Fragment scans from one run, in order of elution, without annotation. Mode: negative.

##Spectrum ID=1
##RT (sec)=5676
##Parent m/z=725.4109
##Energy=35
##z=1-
peak_mz RelativeIntensity
680.234 100
681.361 96
211.248 8
679.323 8
663.213 7
709.602 7
607.955 6
542.563 5
606.494 5
625.093 4
413.085 4
708.334 4
419.381 3
303.304 3
515.828 3
212.099 3
551.023 3
659.603 3
448.372 3
273.239 3
682.853 3
430.405 2
$$$$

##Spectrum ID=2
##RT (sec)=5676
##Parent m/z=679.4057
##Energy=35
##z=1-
peak_mz RelativeIntensity
211.176 100
249.311 97
212.209 76
430.345 64
448.425 63
447.509 45
431.248 39
449.294 39
429.311 25
213.160 23
251.164 22
253.188 19
417.403 17
255.203 11
486.456 10
637.581 10
415.379 10
254.173 9
651.156 7
497.569 6
663.674 6
589.839 6
$$$$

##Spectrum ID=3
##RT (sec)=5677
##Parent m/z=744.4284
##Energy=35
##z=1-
peak_mz RelativeIntensity
413.225 100
507.479 62
726.519 54
698.233 33
615.493 24
519.134 20
572.273 19
700.657 13
508.344 11
681.558 9
721.649 8
683.940 8
589.202 6
714.533 5
697.549 5
611.930 4
$$$$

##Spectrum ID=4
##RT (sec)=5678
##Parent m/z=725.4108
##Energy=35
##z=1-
peak_mz RelativeIntensity
679.334 100
447.270 6
249.227 3
211.115 3
429.318 2
707.365 1
$$$$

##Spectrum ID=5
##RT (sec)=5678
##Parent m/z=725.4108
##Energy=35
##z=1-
peak_mz RelativeIntensity
680.247 100
681.339 70
679.412 11
683.503 7
448.335 7
447.090 7
211.211 5
581.175 3
585.775 2
281.243 2
709.411 2
249.246 2
431.387 2
325.293 2
487.372 2
514.945 1
698.522 1
695.234 1
651.681 1
547.232 1
544.792 1
642.951 1
$$$$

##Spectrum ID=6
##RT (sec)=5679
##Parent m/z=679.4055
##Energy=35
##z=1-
peak_mz RelativeIntensity
211.188 100
448.036 87
212.156 83
249.176 78
250.232 68
449.274 49
429.360 41
430.407 40
213.144 33
431.350 26
251.278 24
416.661 20
663.459 15
487.341 15
444.487 12
675.437 11
253.064 11
621.624 10
254.051 9
645.214 7
636.947 6
651.777 5
$$$$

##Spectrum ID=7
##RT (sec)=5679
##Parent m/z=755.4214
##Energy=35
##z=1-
peak_mz RelativeIntensity
709.499 100
457.147 15
221.175 9
737.420 7
475.238 6
691.429 5
439.140 4
239.158 4
487.170 4
717.466 3
356.728 3
627.207 2
641.469 2
685.978 2
301.024 2
699.870 2
665.958 2
591.569 2
702.121 2
673.447 1
477.974 1
367.315 1
$$$$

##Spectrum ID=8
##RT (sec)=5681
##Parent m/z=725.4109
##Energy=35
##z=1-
peak_mz RelativeIntensity
679.288 100
447.234 6
249.290 4
211.165 4
429.340 2
$$$$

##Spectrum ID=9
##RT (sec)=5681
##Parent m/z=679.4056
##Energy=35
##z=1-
peak_mz RelativeIntensity
211.158 100
249.189 77
447.273 62
429.396 52
485.097 11
415.443 10
253.119 8
443.494 4
235.086 3
635.331 3
461.462 2
615.445 2
661.568 1
$$$$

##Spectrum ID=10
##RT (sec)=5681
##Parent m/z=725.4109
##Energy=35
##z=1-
peak_mz RelativeIntensity
680.264 100
681.383 78
709.051 8
448.320 8
430.507 6
401.047 5
684.453 4
709.710 4
429.465 3
612.472 3
695.590 3
249.120 3
647.076 2
211.147 2
489.139 2
449.079 2
581.298 2
236.158 2
464.459 2
212.157 2
465.149 2
690.828 2
$$$$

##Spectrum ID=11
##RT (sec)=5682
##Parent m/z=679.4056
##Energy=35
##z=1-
peak_mz RelativeIntensity
211.236 100
249.207 86
212.208 65
250.192 63
449.305 43
431.423 40
448.398 39
213.180 22
447.160 17
486.260 14
253.158 14
487.382 13
415.451 11
429.483 11
251.227 10
563.446 9
635.406 6
231.051 6
620.904 6
255.273 6
663.248 6
601.419 6
$$$$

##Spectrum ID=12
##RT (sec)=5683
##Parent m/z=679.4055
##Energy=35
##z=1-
peak_mz RelativeIntensity
211.153 100
249.292 76
447.302 66
429.274 56
415.475 11
485.222 11
253.230 7
635.469 3
235.081 3
443.477 2
661.344 2
425.323 2
615.364 2
633.361 1
$$$$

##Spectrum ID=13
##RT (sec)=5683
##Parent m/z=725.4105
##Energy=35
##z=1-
peak_mz RelativeIntensity
679.269 100
680.252 16
447.245 5
211.181 4
429.310 4
249.159 3
$$$$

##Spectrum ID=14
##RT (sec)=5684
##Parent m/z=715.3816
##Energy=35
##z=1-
peak_mz RelativeIntensity
679.356 100
680.390 59
447.305 12
669.963 9
249.004 6
429.268 5
684.309 4
448.396 4
699.830 3
211.180 3
250.285 3
466.702 3
697.477 3
674.869 2
545.358 2
353.149 2
387.459 2
698.249 2
673.370 1
386.191 1
253.073 1
467.319 1
$$$$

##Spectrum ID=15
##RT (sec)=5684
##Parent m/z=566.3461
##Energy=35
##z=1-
peak_mz RelativeIntensity
506.422 100
455.226 2
337.350 2
335.193 1
391.820 1
521.403 1
538.693 1
409.263 1
503.711 1
$$$$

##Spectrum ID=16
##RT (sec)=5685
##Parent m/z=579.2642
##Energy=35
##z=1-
peak_mz RelativeIntensity
227.014 100
301.175 68
277.322 15
209.020 10
167.015 9
450.490 9
560.983 5
561.606 5
319.100 5
324.892 4
507.299 4
523.292 4
543.685 3
311.295 3
564.629 3
539.515 3
299.266 3
526.218 2
517.483 2
351.267 2
535.495 2
267.294 2
$$$$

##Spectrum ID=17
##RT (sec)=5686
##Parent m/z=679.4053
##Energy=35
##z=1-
peak_mz RelativeIntensity
211.127 100
249.186 71
447.286 62
429.311 44
485.096 12
253.149 12
415.407 12
661.517 5
633.422 4
235.167 3
443.460 3
635.356 2
615.329 2
399.688 1
556.966 1
$$$$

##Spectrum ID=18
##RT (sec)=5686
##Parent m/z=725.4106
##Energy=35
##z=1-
peak_mz RelativeIntensity
679.292 100
680.383 22
429.291 4
249.228 4
447.168 3
211.117 2
430.309 1
448.246 1
$$$$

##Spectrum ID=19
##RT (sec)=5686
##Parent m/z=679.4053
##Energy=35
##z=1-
peak_mz RelativeIntensity
211.135 100
249.233 57
429.312 46
447.247 45
448.256 28
212.106 23
250.219 23
430.253 16
415.463 13
485.054 9
253.156 7
416.401 6
636.245 5
662.388 4
486.172 3
235.168 3
462.358 2
661.519 2
461.528 2
353.841 2
253.991 2
616.462 1
$$$$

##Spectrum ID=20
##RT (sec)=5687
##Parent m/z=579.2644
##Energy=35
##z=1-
peak_mz RelativeIntensity
301.202 100
227.028 91
277.295 18
561.452 13
319.246 13
209.006 10
535.088 5
167.072 5
543.415 5
562.492 4
302.127 4
353.176 4
518.356 4
493.438 4
564.382 4
450.360 3
558.940 2
491.559 2
447.173 2
293.091 2
281.918 2
391.372 2
$$$$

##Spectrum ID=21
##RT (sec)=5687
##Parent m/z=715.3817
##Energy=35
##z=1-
peak_mz RelativeIntensity
679.305 100
680.374 73
249.214 10
461.524 10
698.921 9
211.185 9
699.711 8
429.260 7
700.708 6
630.516 6
670.122 5
448.388 4
447.282 4
459.383 4
686.823 4
672.303 4
467.348 4
484.925 3
403.268 3
673.274 3
569.770 3
462.552 2
$$$$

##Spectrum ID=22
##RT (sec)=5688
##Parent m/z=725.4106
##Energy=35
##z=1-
peak_mz RelativeIntensity
679.327 100
680.402 28
447.095 5
211.247 4
429.377 3
448.240 1
$$$$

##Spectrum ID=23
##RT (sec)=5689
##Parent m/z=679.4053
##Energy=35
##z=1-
peak_mz RelativeIntensity
211.094 100
249.242 55
447.182 46
429.298 40
212.132 22
250.313 22
448.244 21
430.402 20
415.401 15
253.170 10
485.157 10
416.457 5
636.289 5
651.330 3
486.021 3
235.134 3
443.276 2
662.956 2
462.072 2
400.457 2
662.254 1
425.367 1
$$$$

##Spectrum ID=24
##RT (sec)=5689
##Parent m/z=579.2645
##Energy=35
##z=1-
peak_mz RelativeIntensity
227.058 100
301.178 95
561.484 13
166.915 10
535.287 8
208.919 8
227.984 6
533.595 3
278.286 3
329.234 3
563.379 3
493.084 3
564.404 2
549.786 2
562.353 2
302.098 2
495.490 2
517.263 2
319.111 2
271.321 2
536.361 2
551.522 2
$$$$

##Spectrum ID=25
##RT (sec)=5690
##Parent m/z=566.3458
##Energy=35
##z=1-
peak_mz RelativeIntensity
506.316 100
548.262 3
519.898 2
521.781 1
507.415 1
272.131 1
528.424 1
$$$$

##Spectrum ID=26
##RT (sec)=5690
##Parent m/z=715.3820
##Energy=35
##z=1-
peak_mz RelativeIntensity
679.540 100
680.368 70
571.480 31
681.223 30
699.617 19
211.125 19
673.529 14
249.163 12
585.057 9
255.055 9
448.342 9
678.829 9
701.718 8
518.214 8
487.126 8
670.955 7
672.875 7
447.430 7
431.394 7
700.933 7
443.378 6
659.780 5
$$$$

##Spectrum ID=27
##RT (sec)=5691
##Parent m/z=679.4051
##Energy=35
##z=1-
peak_mz RelativeIntensity
211.124 100
249.240 61
447.212 54
212.214 53
448.233 44
430.253 44
429.196 40
250.309 35
486.278 15
636.254 13
616.151 12
415.447 11
485.032 9
253.055 8
662.399 6
444.535 6
443.521 6
234.878 4
272.184 3
536.544 3
419.660 3
661.666 3
$$$$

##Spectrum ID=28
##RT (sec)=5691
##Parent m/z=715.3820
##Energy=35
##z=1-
peak_mz RelativeIntensity
680.269 100
679.331 21
669.762 15
698.352 13
670.645 10
371.374 9
630.119 9
699.598 7
313.310 5
429.373 5
399.360 5
697.590 5
700.945 4
250.282 4
570.427 4
694.253 3
507.563 3
672.552 3
654.916 3
469.703 3
364.324 3
662.459 2
$$$$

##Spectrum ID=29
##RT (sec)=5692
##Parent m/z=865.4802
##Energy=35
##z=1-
peak_mz RelativeIntensity
819.344 100
848.626 30
847.560 27
837.818 25
707.724 22
461.274 17
732.392 17
829.634 15
846.533 13
824.197 12
863.578 12
535.345 12
729.076 11
734.799 11
587.357 11
805.570 10
595.468 10
803.473 8
822.242 8
593.356 8
739.500 7
372.342 7
$$$$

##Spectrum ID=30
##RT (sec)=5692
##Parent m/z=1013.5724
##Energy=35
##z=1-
peak_mz RelativeIntensity
543.369 100
643.172 92
995.595 87
750.641 79
972.293 77
348.387 75
909.281 62
901.894 54
994.466 48
671.474 47
759.455 38
641.357 34
682.517 34
969.219 33
913.510 33
885.654 30
939.392 21
912.841 18
767.093 16
$$$$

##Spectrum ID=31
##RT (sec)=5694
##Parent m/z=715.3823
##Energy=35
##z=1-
peak_mz RelativeIntensity
679.222 100
461.199 12
699.862 10
211.093 7
249.277 7
297.154 7
447.439 5
557.293 4
569.625 3
697.143 3
427.472 3
671.430 3
699.237 3
395.191 2
694.839 2
669.334 2
429.234 2
595.657 2
386.195 2
579.528 2
314.992 1
416.211 1
$$$$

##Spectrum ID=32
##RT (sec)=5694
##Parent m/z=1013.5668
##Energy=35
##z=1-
peak_mz RelativeIntensity
682.418 100
416.358 96
880.304 90
939.834 81
949.851 59
712.269 52
821.823 51
703.853 49
939.095 48
958.547 39
629.774 38
969.680 33
784.502 25
855.192 23
676.259 23
993.875 21
775.774 21
759.824 20
897.599 20
977.042 18
455.497 18
683.480 16
$$$$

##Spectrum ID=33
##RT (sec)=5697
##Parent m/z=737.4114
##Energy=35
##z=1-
peak_mz RelativeIntensity
691.384 100
719.577 4
223.203 2
720.351 1
441.256 1
$$$$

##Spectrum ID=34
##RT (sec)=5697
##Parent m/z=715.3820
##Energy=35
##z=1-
peak_mz RelativeIntensity
679.235 100
697.645 15
211.216 15
669.280 13
429.443 11
569.526 8
696.454 7
671.034 7
513.747 6
407.203 5
249.310 5
647.449 5
574.543 5
700.055 4
622.914 4
437.411 4
461.401 4
375.197 4
449.207 3
492.515 3
687.857 3
614.535 3
$$$$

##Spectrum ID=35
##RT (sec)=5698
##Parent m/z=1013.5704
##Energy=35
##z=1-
peak_mz RelativeIntensity
685.468 100
939.478 88
574.651 67
995.668 66
877.521 40
643.513 29
475.877 25
969.443 19
941.377 18
682.581 16
928.132 13
997.342 13
878.386 11
967.643 10
409.427 9
976.478 7
806.534 5
$$$$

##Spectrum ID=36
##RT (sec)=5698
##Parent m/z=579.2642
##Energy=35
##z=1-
peak_mz RelativeIntensity
227.021 100
301.110 77
302.152 18
228.075 12
277.284 9
208.995 6
278.302 6
166.923 6
536.302 5
562.007 4
228.751 4
319.181 3
563.484 3
523.717 3
405.397 3
387.157 3
525.214 3
335.171 3
430.483 2
450.214 2
517.875 2
447.889 2
$$$$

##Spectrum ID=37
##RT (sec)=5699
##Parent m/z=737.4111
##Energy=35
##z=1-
peak_mz RelativeIntensity
691.267 100
459.330 1
441.397 1
$$$$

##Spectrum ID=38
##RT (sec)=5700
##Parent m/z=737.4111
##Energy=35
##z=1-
peak_mz RelativeIntensity
692.462 100
691.735 18
569.510 2
307.737 2
509.587 2
460.185 2
711.500 2
720.560 1
719.601 1
$$$$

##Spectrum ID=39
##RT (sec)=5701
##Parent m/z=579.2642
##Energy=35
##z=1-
peak_mz RelativeIntensity
227.056 100
301.066 76
277.282 15
208.964 11
302.157 7
319.310 7
227.951 7
167.028 6
561.581 5
278.295 5
536.412 4
535.498 4
471.574 2
210.054 2
381.226 2
562.373 2
537.195 2
191.056 2
331.164 2
325.082 1
431.109 1
523.354 1
$$$$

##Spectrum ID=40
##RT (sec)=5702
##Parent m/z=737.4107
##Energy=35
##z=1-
peak_mz RelativeIntensity
691.318 100
223.264 1
459.253 1
249.263 1
$$$$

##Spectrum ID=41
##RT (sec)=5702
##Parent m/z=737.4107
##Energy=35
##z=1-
peak_mz RelativeIntensity
692.363 100
691.713 19
459.142 2
$$$$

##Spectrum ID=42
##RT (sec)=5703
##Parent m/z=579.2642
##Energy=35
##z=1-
peak_mz RelativeIntensity
226.966 100
301.102 75
562.078 12
302.256 9
209.047 7
228.003 7
278.321 5
319.071 5
563.009 4
313.234 4
166.841 3
325.270 3
409.420 3
461.404 3
490.698 3
519.606 2
191.819 2
523.351 2
536.508 2
326.106 2
320.186 1
534.084 1
$$$$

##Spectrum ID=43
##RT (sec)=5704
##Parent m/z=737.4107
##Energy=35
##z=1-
peak_mz RelativeIntensity
692.376 100
691.746 48
692.996 2
459.341 1
624.229 1
$$$$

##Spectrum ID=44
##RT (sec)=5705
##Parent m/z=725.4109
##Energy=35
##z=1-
peak_mz RelativeIntensity
679.331 100
447.280 13
707.155 13
678.606 13
387.441 9
249.027 8
710.723 7
575.247 6
405.443 5
527.226 5
553.419 4
645.279 4
636.676 4
693.550 3
616.622 3
671.585 3
500.271 3
708.207 3
554.474 3
415.111 3
341.309 3
556.086 3
$$$$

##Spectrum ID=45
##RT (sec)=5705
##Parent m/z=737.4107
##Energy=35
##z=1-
peak_mz RelativeIntensity
693.263 100
693.953 2
691.331 2
719.455 2
459.213 2
695.316 2
314.168 1
703.116 1
565.490 1
251.278 1
$$$$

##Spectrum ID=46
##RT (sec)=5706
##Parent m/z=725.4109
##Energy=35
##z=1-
peak_mz RelativeIntensity
680.305 100
691.337 63
681.378 53
709.396 49
683.256 35
623.529 20
406.384 19
527.639 18
653.583 16
634.713 15
598.525 14
397.277 12
389.918 12
710.228 12
624.652 11
476.305 11
655.920 11
295.352 8
662.935 8
431.244 8
464.291 8
293.769 6
$$$$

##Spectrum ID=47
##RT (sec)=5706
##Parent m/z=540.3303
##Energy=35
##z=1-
peak_mz RelativeIntensity
481.498 100
523.397 30
480.695 20
495.321 6
413.474 5
497.269 3
467.369 2
513.594 2
460.750 2
519.418 2
163.187 2
497.895 1
385.064 1
409.895 1
536.305 1
$$$$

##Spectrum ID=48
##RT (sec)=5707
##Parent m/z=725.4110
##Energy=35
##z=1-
peak_mz RelativeIntensity
679.238 100
707.304 17
681.514 16
211.203 9
649.037 9
612.285 8
526.422 6
708.654 5
657.329 5
634.406 4
446.265 4
457.687 4
463.558 4
639.017 3
249.054 3
664.622 3
605.269 3
387.451 3
291.215 3
654.064 3
665.487 3
645.760 3
$$$$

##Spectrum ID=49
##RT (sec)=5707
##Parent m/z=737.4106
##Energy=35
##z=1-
peak_mz RelativeIntensity
693.296 100
279.292 3
691.376 3
459.536 2
460.345 2
461.024 2
403.469 1
$$$$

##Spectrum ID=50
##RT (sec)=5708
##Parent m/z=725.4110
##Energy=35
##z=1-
peak_mz RelativeIntensity
680.357 100
708.751 56
679.740 49
681.554 35
473.387 33
691.143 32
401.287 30
682.984 23
673.570 19
457.217 18
667.777 16
639.029 15
553.259 15
625.021 15
502.448 13
465.419 13
227.112 13
494.267 12
329.218 12
447.326 12
690.538 11
651.694 11
$$$$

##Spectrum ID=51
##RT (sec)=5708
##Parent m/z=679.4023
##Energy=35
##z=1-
peak_mz RelativeIntensity
211.157 100
249.280 98
635.389 81
447.311 64
429.359 59
661.613 35
615.344 33
633.220 21
485.139 20
557.296 10
277.333 9
415.480 7
451.365 7
561.220 6
461.175 5
607.750 4
595.124 4
643.534 3
253.193 3
538.303 3
387.343 3
401.408 2
$$$$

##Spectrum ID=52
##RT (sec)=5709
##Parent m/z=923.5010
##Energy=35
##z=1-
peak_mz RelativeIntensity
923.504 100
879.392 54
906.527 31
850.351 31
859.153 31
856.504 30
759.904 29
433.177 27
505.258 25
808.705 24
855.211 22
777.523 22
427.476 22
681.626 22
783.467 22
849.149 20
905.041 20
644.045 20
549.163 19
776.824 18
609.560 17
887.927 16
$$$$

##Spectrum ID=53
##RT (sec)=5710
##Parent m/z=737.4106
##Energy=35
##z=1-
peak_mz RelativeIntensity
693.340 100
692.688 12
649.092 2
593.127 2
461.259 1
721.191 1
458.913 1
654.945 1
691.318 1
476.992 1
460.402 1
$$$$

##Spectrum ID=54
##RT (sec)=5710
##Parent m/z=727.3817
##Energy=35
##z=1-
peak_mz RelativeIntensity
680.445 100
691.239 85
711.527 79
643.210 34
709.319 33
709.922 33
295.132 33
461.399 31
682.530 31
615.166 26
683.142 24
708.478 24
371.264 23
413.766 23
581.115 22
396.001 22
579.545 21
551.457 20
681.310 20
426.121 20
382.954 19
674.869 18
$$$$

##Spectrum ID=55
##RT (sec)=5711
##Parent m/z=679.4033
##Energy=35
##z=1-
peak_mz RelativeIntensity
635.167 100
211.229 64
249.238 56
429.362 44
447.303 40
633.186 24
661.394 19
615.532 16
484.935 14
253.306 11
373.076 11
557.288 9
401.203 6
597.203 6
601.387 6
539.517 5
574.776 5
635.796 5
499.426 5
633.885 4
577.315 4
643.799 3
$$$$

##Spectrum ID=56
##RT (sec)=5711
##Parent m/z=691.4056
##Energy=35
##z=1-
peak_mz RelativeIntensity
223.242 100
249.227 82
459.357 72
441.272 43
205.101 15
379.189 12
644.693 12
673.408 10
668.001 7
674.919 6
654.516 6
633.351 6
655.385 6
531.445 5
561.539 5
253.177 5
484.962 5
227.059 5
651.574 4
649.529 4
293.246 4
647.517 4
$$$$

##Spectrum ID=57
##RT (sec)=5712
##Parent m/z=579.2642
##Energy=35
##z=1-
peak_mz RelativeIntensity
301.061 100
226.984 94
277.271 18
561.546 10
208.961 10
471.213 6
302.202 5
166.950 5
319.268 4
299.169 4
228.063 3
523.194 3
190.951 2
278.069 2
534.407 2
507.304 2
562.442 2
489.533 2
355.102 2
535.600 1
473.501 1
494.344 1
$$$$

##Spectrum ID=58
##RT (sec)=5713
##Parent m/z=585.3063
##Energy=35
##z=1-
peak_mz RelativeIntensity
277.334 100
541.291 3
539.385 2
567.473 2
301.277 2
317.083 2
380.735 2
525.232 2
367.407 2
507.576 1
542.222 1
511.063 1
549.378 1
235.061 1
457.704 1
556.480 1
550.260 1
$$$$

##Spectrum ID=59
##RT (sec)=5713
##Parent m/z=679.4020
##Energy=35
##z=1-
peak_mz RelativeIntensity
635.182 100
211.105 68
249.251 65
447.198 62
429.300 37
633.408 29
485.088 21
557.316 14
615.261 13
253.075 13
661.617 12
415.471 9
459.368 6
401.109 6
443.399 5
293.179 5
425.969 5
394.230 4
481.333 4
575.567 4
405.050 3
235.235 3
$$$$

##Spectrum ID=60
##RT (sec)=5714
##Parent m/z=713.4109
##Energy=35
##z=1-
peak_mz RelativeIntensity
667.148 100
277.226 51
459.401 31
694.830 17
460.416 13
645.317 12
681.238 9
445.420 9
695.540 7
684.517 6
386.388 5
389.133 5
667.941 5
696.810 5
541.497 5
513.259 5
668.713 5
697.989 4
251.056 4
624.243 4
443.528 4
669.425 3
$$$$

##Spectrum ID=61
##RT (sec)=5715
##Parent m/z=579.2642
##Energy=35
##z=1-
peak_mz RelativeIntensity
227.015 100
301.093 64
277.302 11
209.008 7
167.051 5
319.205 3
561.227 2
228.130 2
525.612 2
302.232 2
562.184 2
523.330 2
535.131 2
278.321 1
575.359 1
311.223 1
535.810 1
409.189 1
543.286 1
$$$$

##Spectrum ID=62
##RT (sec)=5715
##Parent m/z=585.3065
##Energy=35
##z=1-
peak_mz RelativeIntensity
277.275 100
442.932 2
567.392 2
543.242 1
539.056 1
273.249 1
$$$$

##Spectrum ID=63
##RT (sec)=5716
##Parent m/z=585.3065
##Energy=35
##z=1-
peak_mz RelativeIntensity
277.280 100
278.345 34
540.286 6
512.168 5
568.102 3
548.206 3
569.559 3
455.859 3
539.549 2
333.907 2
417.387 2
529.569 2
558.690 2
541.768 2
543.372 2
267.219 2
380.044 2
361.322 2
348.202 1
551.829 1
470.482 1
557.720 1
$$$$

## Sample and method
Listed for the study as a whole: Petroselinum crispum, blank sample
Acquired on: LTQ-FT (Thermo Fisher Scientific)
Sample: organism: Petroselinum crispum; cultivar: Paramount; treatment: cultivation shelf grown, 34S labeled; tissue: shoot
Study: LC-MS analysis of parsley
